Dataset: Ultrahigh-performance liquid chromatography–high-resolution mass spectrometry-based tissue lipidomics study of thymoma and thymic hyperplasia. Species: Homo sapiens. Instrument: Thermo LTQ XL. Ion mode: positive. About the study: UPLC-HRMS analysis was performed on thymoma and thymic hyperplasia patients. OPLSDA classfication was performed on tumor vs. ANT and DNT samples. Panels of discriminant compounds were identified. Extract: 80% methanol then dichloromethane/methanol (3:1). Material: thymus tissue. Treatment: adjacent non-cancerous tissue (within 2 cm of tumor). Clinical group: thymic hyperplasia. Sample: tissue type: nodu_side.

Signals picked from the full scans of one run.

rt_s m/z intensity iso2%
98 393.291 1.6e3 -
99 338.329 3.1e3 -
99 265.144 2.3e3 -
99 132.065 1.7e3 -
99 388.253 1.7e3 -
101 200.098 3.8e3 -
101 191.050 1.6e3 -
102 171.070 1.9e3 -
102 201.008 1.5e3 -
102 246.102 1.4e3 -
103 231.971 6.7e3 -
103 139.058 2.0e3 -
104 240.181 3.0e3 -
104 186.149 2.2e3 -
104 167.010 1.6e3 -
104 136.021 1.5e3 -
105 384.336 4.8e3 -
105 385.343 2.3e3 -
105 177.031 1.7e3 -
105 237.087 1.6e3 -
105 177.037 1.5e3 -
105 198.146 1.5e3 -
105 167.016 1.4e3 -
106 429.386 3.2e3 -
106 548.909 1.7e3 -
106 258.170 1.6e3 -
106 548.407 1.5e3 -
106 118.088 1.5e3 -
106 131.162 1.5e3 -
107 675.681 1.9e3 -
107 241.531 1.4e3 -
108 198.226 6.2e3 -
108 362.326 1.6e3 -
108 1142.295 1.5e3 -
108 282.222 1.4e3 -
108 325.220 1.4e3 -
110 429.394 5.3e3 -
110 356.353 2.1e3 -
111 966.135 1.9e3 -
111 391.274 1.8e3 -
